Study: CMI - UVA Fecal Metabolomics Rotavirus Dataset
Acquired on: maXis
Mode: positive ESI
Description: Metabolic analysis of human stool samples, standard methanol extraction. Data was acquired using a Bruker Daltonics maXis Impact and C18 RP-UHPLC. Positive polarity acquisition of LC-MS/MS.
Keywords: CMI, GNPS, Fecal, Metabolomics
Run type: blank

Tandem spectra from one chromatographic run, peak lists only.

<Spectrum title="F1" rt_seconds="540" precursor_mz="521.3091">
<masses>521.3072 477.9905 476.4041 461.3308 416.0441 345.9908 344.9741 309.2001 302.0534 301.0669 300.0582 299.1379 299.0628 291.1552 281.0623 271.1527 266.9992 228.0231 227.0247 225.0432 223.0771 209.0150 207.0375 191.0024 190.8987 181.7914 167.0577 165.0758 157.0899 149.0328 141.0209 137.0096 121.0127 119.9982 109.0983 80.9433</masses>
<heights>100 6 15 5 5 8 8 5 9 5 14 7 22 5 8 9 9 6 5 19 7 8 10 21 8 5 15 5 6 9 6 5 8 5 5 5</heights>
</Spectrum>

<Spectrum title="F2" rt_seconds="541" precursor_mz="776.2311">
<masses>773.5253 736.0379 694.9922 693.9905 503.1176 447.1195 446.1218 445.1244 431.0905 430.0916 429.0927 373.1020 372.1038 371.1037 360.0245 359.0313 357.0705 356.0723 355.0713 300.0623 299.0627 297.0850 285.0121 283.0321 281.0514 268.9777 267.0045 265.0218 243.9436 227.0195 225.0447 224.0703 223.0674 207.0332 195.0034 167.0582</masses>
<heights>9 23 18 100 12 11 22 40 16 14 34 20 36 75 8 26 13 18 56 11 39 26 29 10 18 10 20 11 16 10 39 13 31 10 10 18</heights>
</Spectrum>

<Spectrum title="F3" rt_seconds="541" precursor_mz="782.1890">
<masses>782.1875 736.0487 695.9863 694.9918 693.9921 447.1169 446.1178 431.0893 430.0922 374.1000 373.1010 372.1049 371.1029 359.0335 358.0704 357.0753 355.0689 347.9686 317.9443 301.0611 300.0634 299.0679 286.0101 285.0082 268.9972 251.0004 246.9266 245.9337 227.0448 226.0425 225.2248 225.0460 223.0706 211.0937 167.0563 162.9608</masses>
<heights>100 13 7 8 45 15 9 8 7 7 9 9 10 15 8 18 10 6 11 10 9 14 9 6 10 5 10 5 5 7 6 7 9 5 9 12</heights>
</Spectrum>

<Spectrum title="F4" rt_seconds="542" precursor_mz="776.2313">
<masses>736.0425 693.9918 503.1117 446.1222 445.1204 430.0901 429.0930 373.0969 372.1073 371.1041 359.0301 357.0663 356.0748 355.0721 341.0234 301.0622 300.0639 299.0621 298.0835 297.0809 286.0105 285.0123 283.0336 281.0508 268.9778 266.9980 250.9686 248.9894 226.0486 225.0441 224.0665 223.0684 209.0133 207.0349 167.0557 149.0446</masses>
<heights>15 67 12 16 33 16 32 21 33 100 23 13 17 75 7 11 20 63 8 17 9 36 12 13 14 18 8 7 7 40 10 26 7 24 10 18</heights>
</Spectrum>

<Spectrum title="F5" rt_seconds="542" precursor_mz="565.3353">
<masses>565.3350 529.4920 519.4680 519.3199 517.9149 508.3221 472.4387 448.4320 397.1075 341.2700 327.3316 315.1761 312.3289 311.3152 310.3135 309.3306 309.2888 299.3092 288.1084 283.2820 282.2772 281.3013 265.1356 249.9100 213.1070 191.9006 184.0673 184.0224 155.0327 148.0687 132.0941 123.0459 115.9696 103.9769 99.0444 90.9742</masses>
<heights>100 5 5 6 4 3 5 4 4 4 16 4 4 10 19 7 3 7 4 5 19 3 5 4 4 4 3 5 4 5 5 4 4 3 4 3</heights>
</Spectrum>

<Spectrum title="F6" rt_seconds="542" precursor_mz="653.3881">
<masses>653.3912 614.2972 568.7756 454.5465 407.2923 398.3779 385.1860 370.9315 368.3257 352.9736 323.0114 289.1157 285.9813 284.1983 281.9069 243.0871 223.0916 207.0319 205.8308 200.0627 199.0616 198.0853 197.0757 190.8978 181.0823 164.9254 158.0273 156.0419 155.0691 155.0209 147.0025 123.0772 118.0861 101.0602 97.0617 90.0671</masses>
<heights>100 8 6 6 4 6 7 7 5 6 5 7 4 5 5 10 5 4 5 6 7 7 4 7 5 4 8 8 4 5 5 8 11 5 6 6</heights>
</Spectrum>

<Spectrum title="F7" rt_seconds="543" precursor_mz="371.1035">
<masses>357.0700 356.2395 356.0654 355.0709 338.1394 336.8399 303.0165 300.0601 285.9978 285.0144 284.9011 284.8180 283.0357 269.9939 268.9788 268.0041 267.0051 258.9565 250.9703 211.1521 202.9860 179.1021 165.0903 161.1375 155.0889 141.0503 133.0106 131.0182 123.0895 123.0394 111.0269 110.9815 95.0158 94.0669 93.0702 91.0601</masses>
<heights>26 12 18 76 17 15 23 17 13 100 13 14 12 13 14 13 19 12 28 11 14 12 17 14 15 15 12 12 17 12 12 18 22 11 14 55</heights>
</Spectrum>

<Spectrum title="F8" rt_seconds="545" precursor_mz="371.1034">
<masses>369.2583 358.0728 356.7501 356.0695 355.0738 311.2846 303.0242 301.0597 300.0609 299.0656 298.0929 286.0184 285.0137 283.0378 281.0132 280.9924 269.9869 268.9778 268.0077 266.9655 251.9768 250.9674 230.9994 207.0128 191.9975 186.9948 186.0926 170.0314 157.0177 154.1185 149.0979 139.9884 135.1151 111.1187 91.0584 75.0459</masses>
<heights>18 9 10 12 100 9 22 10 9 23 9 20 28 14 10 12 19 13 12 10 10 21 10 10 9 8 11 10 9 12 10 9 13 11 9 9</heights>
</Spectrum>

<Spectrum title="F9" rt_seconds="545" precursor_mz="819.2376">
<masses>504.1164 503.1169 445.1191 430.0847 429.0924 415.0336 373.1045 372.1033 371.1006 360.0297 359.0268 357.0725 356.0717 355.0745 344.9768 301.0614 300.0645 299.0629 297.0838 287.0078 286.0088 285.0071 283.0341 281.0506 269.9800 268.0034 267.0014 266.0239 265.0247 239.0968 225.0437 223.0683 207.0335 167.0560 149.0450 91.0589</masses>
<heights>10 15 17 12 28 11 17 27 43 13 26 11 25 47 16 9 30 100 10 12 25 26 11 23 9 13 30 14 14 14 29 26 17 18 9 10</heights>
</Spectrum>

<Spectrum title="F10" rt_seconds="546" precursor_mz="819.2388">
<masses>504.1099 503.1006 446.1204 445.1214 431.0900 430.0904 429.0939 373.1047 372.1060 371.1047 361.0312 360.0357 359.0288 357.0655 356.0713 355.0708 324.9859 300.0688 299.0639 297.0814 286.0158 285.0116 283.0325 281.0493 268.9791 267.0014 248.9888 239.0980 227.0233 225.0450 224.0667 223.0676 221.0845 167.0564 149.0455 91.0573</masses>
<heights>18 25 14 25 17 29 53 13 26 78 23 13 41 17 41 100 18 36 79 17 13 50 26 17 14 36 19 53 13 32 29 34 14 23 26 13</heights>
</Spectrum>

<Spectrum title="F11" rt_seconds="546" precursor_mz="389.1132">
<masses>387.1974 381.8299 356.0872 323.8838 301.0611 299.0595 286.0269 283.0312 279.9095 268.0065 266.0179 265.0193 231.0217 228.0133 227.0248 226.0491 225.0450 224.0647 223.0658 211.0956 209.0180 207.0310 206.0198 199.0935 196.9738 191.0558 191.0017 180.0540 171.0194 167.0593 163.9737 160.9543 155.0220 149.0453 149.0262 80.9300</masses>
<heights>13 8 10 12 20 36 8 14 13 8 15 8 9 8 10 26 100 28 86 11 16 29 10 10 12 8 27 9 8 18 10 10 8 27 24 9</heights>
</Spectrum>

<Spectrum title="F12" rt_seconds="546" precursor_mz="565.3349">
<masses>565.3375 563.5497 555.2828 529.4601 517.3738 400.1948 374.0075 361.1716 358.8930 335.1361 327.3521 323.2436 321.1310 311.3167 310.3104 309.3261 299.2963 283.2851 282.2802 281.2965 246.0722 243.9976 227.0871 224.0671 207.2132 190.9962 190.9547 179.1033 170.0597 161.0176 154.0810 151.1525 140.1834 126.0302 123.0816 81.0692</masses>
<heights>100 4 5 5 4 4 6 6 5 4 5 5 4 7 27 12 7 10 22 11 4 5 8 5 7 4 4 4 6 5 5 5 5 5 4 4</heights>
</Spectrum>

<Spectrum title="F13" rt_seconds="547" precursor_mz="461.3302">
<masses>461.3342 323.1511 305.8042 299.0619 277.1985 265.0223 248.0142 228.0266 227.0227 226.0428 225.0446 213.0409 212.0269 211.0276 209.0107 208.0328 202.0364 197.0776 195.2287 193.0156 192.9822 190.9989 169.0341 167.1056 166.0596 150.0453 135.9298 133.0135 123.1174 123.0407 113.0621 97.0634 95.0896 91.0583 86.0941 82.9447</masses>
<heights>100 6 8 17 8 7 10 24 64 7 85 7 6 73 9 8 7 6 7 33 6 20 6 8 6 7 6 8 8 6 6 7 9 8 6 13</heights>
</Spectrum>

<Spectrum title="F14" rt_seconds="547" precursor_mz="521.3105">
<masses>521.3105 449.2875 445.0494 415.0451 409.1967 359.0284 346.9695 345.9802 326.9438 300.0678 299.0598 299.0166 283.0338 282.8990 282.0542 266.9977 251.0931 240.1235 227.0460 226.0516 225.0431 225.0033 224.0765 223.0632 211.0071 207.0091 195.1235 190.9942 184.8235 183.0648 181.1237 179.0695 171.0130 157.0890 149.0460 96.0197</masses>
<heights>100 5 7 5 6 5 5 5 6 7 30 5 9 5 6 8 6 7 10 6 19 5 6 16 6 5 5 8 5 5 6 5 6 5 16 7</heights>
</Spectrum>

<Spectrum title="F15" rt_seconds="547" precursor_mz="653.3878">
<masses>653.3861 632.9295 581.3047 490.2539 427.2291 416.2284 399.2411 371.9246 345.1473 332.9653 332.1388 307.2491 307.1538 260.0814 239.0952 220.2283 217.8872 213.0729 203.0324 199.0931 194.1229 191.0747 190.8947 172.0816 172.0404 171.0128 165.0760 165.0570 153.0040 152.0460 148.9281 141.0554 133.0968 132.1037 111.1183 99.0441</masses>
<heights>100 5 4 3 3 4 4 4 4 5 4 4 6 3 5 4 4 4 6 4 4 3 5 3 5 11 4 5 4 6 3 5 3 5 4 4</heights>
</Spectrum>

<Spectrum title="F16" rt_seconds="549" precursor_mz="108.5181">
<masses>107.0096 106.0142 98.9936 98.0081 97.0099 93.0583 91.9401 88.0054 79.9976</masses>
<heights>11 37 22 36 57 32 21 100 36</heights>
</Spectrum>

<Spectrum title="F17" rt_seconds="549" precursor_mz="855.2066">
<masses>855.2090 809.9985 809.0037 697.4260 676.9889 447.1210 429.0861 373.0898 372.0973 359.0306 357.0689 356.0697 355.0708 341.0179 299.0616 297.0870 285.0102 283.2079 282.0501 281.0547 268.0071 267.0033 251.9666 248.9145 245.9363 240.0996 239.0983 232.9179 227.9307 225.0554 224.0679 207.0332 203.0308 185.9494 175.9882 155.9815</masses>
<heights>65 16 100 25 32 16 12 24 34 21 13 19 28 21 27 12 27 12 22 19 20 20 19 30 27 12 33 13 44 13 22 19 13 26 25 12</heights>
</Spectrum>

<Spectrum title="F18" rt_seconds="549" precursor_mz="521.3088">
<masses>521.3079 477.7028 476.4004 464.1531 463.3124 461.3188 353.1590 346.9759 344.9692 341.0460 328.9672 299.0604 295.1424 284.0311 281.0500 275.1350 251.9966 249.9984 235.8956 233.1767 227.0264 226.0468 225.0453 224.0624 223.0628 221.1967 210.0240 209.0143 200.8839 193.0038 192.9830 170.0615 167.0578 147.0678 121.0202 101.0613</masses>
<heights>100 7 15 5 5 7 5 6 6 6 5 49 5 7 5 5 5 5 7 6 11 12 18 8 35 6 6 21 6 6 5 6 14 6 7 5</heights>
</Spectrum>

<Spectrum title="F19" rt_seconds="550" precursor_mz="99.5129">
<masses>98.0090 97.0096 95.0181 88.0049 83.9970 83.0506 81.0592 79.9946 78.9994</masses>
<heights>39 100 8 59 7 8 9 8 42</heights>
</Spectrum>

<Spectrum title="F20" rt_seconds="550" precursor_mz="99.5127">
<masses>98.0084 97.0590 97.0098 88.0942 88.0029 79.9949 78.9984</masses>
<heights>13 5 100 3 34 5 3</heights>
</Spectrum>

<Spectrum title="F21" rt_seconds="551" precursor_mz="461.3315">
<masses>461.3313 459.4471 459.3997 450.2747 435.8396 403.3127 371.1084 355.0742 353.1951 308.8130 301.0598 299.0611 280.1673 237.1198 230.9990 230.9385 229.0207 228.0284 227.0237 226.0418 225.0460 212.0343 211.0266 209.0114 208.0332 193.0180 190.9983 181.0551 172.0156 155.1102 132.1032 125.0924 123.0730 123.0387 99.0445 95.0358</masses>
<heights>100 5 6 7 7 6 5 5 5 7 6 18 7 6 5 6 13 11 53 26 43 9 62 23 7 27 10 6 6 6 5 6 6 7 5 6</heights>
</Spectrum>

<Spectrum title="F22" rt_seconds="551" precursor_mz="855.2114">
<masses>855.2076 810.0068 809.0046 808.0164 677.0093 675.9969 552.4472 447.1191 446.1179 445.1242 432.2297 431.0742 429.0858 372.1034 371.0974 361.0267 359.0280 358.0749 355.0708 343.0183 341.0147 301.0610 300.0673 299.0632 285.0092 284.0285 281.0517 268.9996 266.9985 265.0199 246.9281 227.9320 225.0431 223.0675 115.9641 99.0798</masses>
<heights>35 35 100 25 13 16 14 13 18 21 15 13 17 14 19 13 27 13 46 14 12 13 19 41 38 14 20 21 23 23 17 18 50 23 22 23</heights>
</Spectrum>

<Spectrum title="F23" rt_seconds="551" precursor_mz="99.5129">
<masses>98.0070 97.9561 97.0096 96.0096 93.0558 93.0032 92.9479 89.0017 88.0040 87.0044 84.9959 82.9345 78.9996</masses>
<heights>46 20 100 11 8 19 8 14 70 10 8 9 22</heights>
</Spectrum>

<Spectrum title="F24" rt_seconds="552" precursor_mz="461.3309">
<masses>461.3345 459.3232 459.1789 458.3143 430.7375 420.0922 355.7997 341.9132 335.0443 317.1561 303.8712 299.0619 293.1374 283.0295 230.0040 229.0193 228.0271 227.0228 226.0425 225.0449 223.0685 211.0278 209.0148 207.0357 197.0472 195.9970 194.9904 194.0162 193.0169 191.0662 191.0017 182.9964 168.0754 167.0616 121.9593 120.0208</masses>
<heights>100 9 6 9 6 7 11 7 6 7 8 8 7 7 7 12 27 71 7 79 17 65 51 28 8 7 6 8 32 9 15 10 7 13 7 7</heights>
</Spectrum>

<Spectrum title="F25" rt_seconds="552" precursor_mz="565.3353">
<masses>565.3331 546.4799 541.7475 503.3076 453.2308 429.1526 397.0664 386.1855 327.3449 327.1587 325.1372 323.1480 311.3196 310.3136 309.3146 299.2990 291.0858 282.2822 281.3046 278.9979 270.8487 268.2784 261.1081 251.2055 209.8571 205.1245 192.1487 192.0814 180.9196 169.2019 139.1184 121.0992 111.0421 101.0579 87.0429 83.0875</masses>
<heights>100 3 3 3 3 3 3 3 13 3 3 3 7 18 4 5 3 30 4 3 3 3 3 3 3 4 4 3 3 3 4 3 4 3 3 6</heights>
</Spectrum>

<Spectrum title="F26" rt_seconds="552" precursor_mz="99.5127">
<masses>98.0079 97.0105 96.9755 96.0088 93.0063 89.0036 88.0039 87.0034</masses>
<heights>28 100 8 8 11 23 32 8</heights>
</Spectrum>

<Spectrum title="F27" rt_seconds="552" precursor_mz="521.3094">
<masses>521.3116 501.4853 477.4046 476.4078 461.3365 417.8027 415.0412 382.8162 359.0285 348.0077 344.9909 343.2011 327.9685 325.9775 301.0561 300.0627 299.0636 295.0978 294.8188 283.0321 239.1226 227.0500 225.1469 225.0450 224.0635 223.0660 209.0110 207.0396 200.0629 190.9993 187.0436 182.9249 171.0155 167.0530 149.0531 117.0874</masses>
<heights>100 6 5 15 6 5 8 6 6 6 9 5 6 5 6 12 42 6 5 7 6 7 5 36 7 19 9 10 5 17 5 5 5 6 6 5</heights>
</Spectrum>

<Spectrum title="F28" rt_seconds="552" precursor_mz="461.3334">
<masses>461.3329 423.3698 414.8723 404.2563 332.1511 300.0628 297.1127 297.0786 229.0183 229.0006 228.0201 227.0216 226.0462 225.0422 213.0269 212.0326 211.0284 209.1498 209.0114 208.0332 207.0337 205.1635 202.8696 194.9954 194.8686 193.0192 191.0015 176.9875 170.0329 151.1521 150.9944 137.0976 119.0886 97.0661 85.1005 85.0357</masses>
<heights>58 6 7 6 6 10 9 6 10 6 9 63 14 100 10 7 64 7 51 11 11 7 5 9 8 40 22 13 6 6 5 7 6 6 6 5</heights>
</Spectrum>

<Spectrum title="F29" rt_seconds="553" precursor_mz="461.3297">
<masses>461.3347 429.1603 308.0293 299.0627 297.0861 281.0508 255.1091 229.0193 228.0896 228.0254 227.0240 225.0438 223.0594 213.0250 212.0316 211.0309 210.9989 210.0105 209.0133 207.0999 207.0327 196.9872 195.0008 194.0112 193.0177 192.9897 191.9982 191.0012 179.0680 169.0373 142.1007 137.1298 135.9146 121.0866 117.9565 109.0991</masses>
<heights>100 8 8 11 11 9 11 15 8 11 80 90 21 13 15 69 8 8 46 9 32 10 10 8 49 8 9 21 9 37 8 8 8 8 8 8</heights>
</Spectrum>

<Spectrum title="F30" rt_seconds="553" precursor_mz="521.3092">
<masses>521.3091 477.4033 475.4127 473.4584 460.9099 416.0540 347.9942 344.9767 337.8959 319.1513 301.8668 301.0597 299.0606 287.1105 283.1129 266.9987 227.0268 225.0477 223.0657 221.0937 210.0210 209.0153 208.0419 207.0309 206.9951 171.0170 167.0578 155.0303 153.0029 151.1520 150.0515 141.0508 140.9945 123.0461 115.9660 87.1201</masses>
<heights>100 5 5 5 5 5 7 19 4 5 6 7 10 6 5 10 13 25 32 6 4 8 8 11 5 6 11 7 8 4 9 6 5 5 5 5</heights>
</Spectrum>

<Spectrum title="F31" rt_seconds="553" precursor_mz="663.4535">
<masses>663.4508 661.4600 615.5959 610.4009 609.4044 608.3923 607.4009 581.9828 575.9451 552.3401 551.3308 495.2662 477.5566 441.2123 440.2107 439.2066 439.1211 404.8388 385.1516 383.1431 371.1095 328.0781 327.0797 293.1378 284.8051 275.9657 266.9988 259.1370 251.0502 236.8955 234.0421 205.0633 183.1041 147.9518 147.1178 104.0674</masses>
<heights>98 10 10 10 11 38 84 17 9 19 31 38 10 9 16 100 9 12 11 67 9 18 85 12 9 9 18 10 22 9 14 10 10 10 18 14</heights>
</Spectrum>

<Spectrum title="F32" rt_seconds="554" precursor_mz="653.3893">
<masses>653.3887 648.6906 583.3044 573.0536 526.2260 519.2790 518.7232 480.7043 345.1573 304.1235 299.1376 295.2010 295.1130 287.1130 264.9128 257.1357 251.1177 239.0435 226.0399 218.0555 195.0663 190.8970 185.0810 171.0162 167.1028 157.1292 155.1129 155.0241 147.0293 137.9278 137.0812 133.1021 123.0417 111.0433 101.0570 95.0852</masses>
<heights>100 4 3 3 3 4 3 3 4 3 3 3 3 4 4 4 5 3 3 3 4 3 3 4 3 3 4 3 3 3 3 4 5 3 3 4</heights>
</Spectrum>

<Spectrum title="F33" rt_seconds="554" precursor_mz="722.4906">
<masses>686.4523 685.4400 666.4492 665.4637 664.4601 663.4545 663.3987 608.4274 608.3818 607.3933 552.5027 551.5057 551.3290 497.2678 496.2653 495.2675 442.2539 440.2078 439.3135 439.2070 415.7817 384.1418 383.1470 354.1235 341.3156 328.0811 327.0793 325.8397 303.1828 251.0467 215.0323 207.0207 171.0149 113.0629 96.0911 75.0263</masses>
<heights>6 24 10 17 45 100 10 7 12 27 14 21 7 11 20 50 6 26 7 48 6 11 24 7 7 8 44 6 6 13 6 7 6 6 6 6</heights>
</Spectrum>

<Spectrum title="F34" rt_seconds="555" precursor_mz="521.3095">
<masses>521.3094 518.4457 476.4066 475.3078 461.3350 447.7254 409.1992 367.2082 300.0707 299.0649 285.0159 283.0402 281.0537 271.1175 225.0773 225.0447 223.0657 209.0060 208.9099 208.0260 207.0426 192.1151 186.8880 180.9473 179.1852 171.0136 170.0553 167.0566 155.0250 151.1444 150.0467 149.0419 141.0525 137.0091 121.0647 97.0652</masses>
<heights>100 3 6 3 4 4 4 3 11 17 4 4 11 3 7 24 14 5 3 3 4 4 4 3 4 10 3 10 5 5 3 6 3 3 5 8</heights>
</Spectrum>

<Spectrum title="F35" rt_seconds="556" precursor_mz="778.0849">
<masses>778.0878 774.5413 737.0429 736.0377 694.9948 693.9913 693.9282 605.5492 580.0015 561.9648 541.9608 429.9490 409.9539 382.2014 371.1096 357.0615 318.9247 317.9361 297.9287 285.0268 246.9187 244.9290 243.9456 230.9263 226.9172 225.9305 223.0631 215.9699 210.9174 185.9509 175.9873 164.9610 158.9950 155.9836 148.0662 137.1052</masses>
<heights>2 2 4 29 16 100 6 2 3 5 3 4 3 2 4 2 3 2 6 3 5 7 5 2 5 4 6 3 3 3 2 4 2 3 3 2</heights>
</Spectrum>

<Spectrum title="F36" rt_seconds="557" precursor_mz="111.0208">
<masses>109.0194 107.0137 106.1406 106.0151 105.9786 100.0122 98.0082 97.0103 96.0111 89.0020 88.0048 78.9992</masses>
<heights>11 13 3 85 2 4 14 100 6 14 39 7</heights>
</Spectrum>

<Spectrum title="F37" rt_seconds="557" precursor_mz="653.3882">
<masses>653.3866 651.6373 651.4042 649.5860 637.5436 636.4919 616.8477 554.7670 472.6886 419.1952 409.0482 407.3048 407.2444 406.9241 359.6945 356.0469 332.1792 325.2051 314.1236 278.2279 248.9818 243.0899 216.0667 203.1703 196.0710 194.0816 180.9065 172.0664 172.0392 137.0125 123.0805 123.0462 122.0682 101.0617 95.0796 80.0355</masses>
<heights>100 5 4 4 6 4 6 5 4 4 5 7 5 4 4 4 4 4 4 4 7 4 5 5 4 6 5 5 5 11 7 6 5 4 4 7</heights>
</Spectrum>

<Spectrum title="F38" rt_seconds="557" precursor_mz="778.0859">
<masses>737.0469 736.0338 694.9983 693.9919 561.9663 541.9715 449.9585 429.9521 371.1077 357.9534 297.9285 285.0164 244.9239 243.9429 241.9484 228.9119 225.9310 153.9880</masses>
<heights>3 15 13 100 4 2 4 7 3 2 2 2 3 8 2 2 3 3</heights>
</Spectrum>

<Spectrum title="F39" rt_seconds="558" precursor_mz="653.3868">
<masses>653.3900 651.6747 637.5262 622.9100 597.5259 589.8859 588.0156 551.2506 549.0143 489.2294 429.0995 407.2478 355.0672 315.1869 297.1321 293.1860 274.9463 267.2713 228.0316 214.8923 211.9718 199.9232 190.8998 184.1038 183.0630 180.9183 171.0132 169.0877 169.0485 169.0154 163.1137 155.0257 123.0427 113.0597 101.0592 98.0711</masses>
<heights>100 2 3 2 2 3 3 3 2 2 2 2 2 3 3 3 3 2 2 3 2 2 3 4 3 2 2 3 2 2 2 4 3 2 3 2</heights>
</Spectrum>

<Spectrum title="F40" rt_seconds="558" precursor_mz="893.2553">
<masses>875.2061 446.1240 445.1126 430.0917 429.0887 373.0907 371.1066 360.0278 359.0273 358.0731 357.0714 356.0741 355.0720 341.0224 303.0269 301.0577 300.0621 299.0649 297.0889 286.0080 285.0079 281.0513 268.9798 268.0037 267.0097 265.0190 239.0998 225.0431 223.0629 209.0133 207.0330 191.0074 168.0575 167.0497 149.0455 147.0706</masses>
<heights>15 11 22 29 53 26 66 29 53 21 15 29 100 17 18 12 12 97 18 20 68 47 11 12 17 21 64 41 28 15 32 16 19 20 31 12</heights>
</Spectrum>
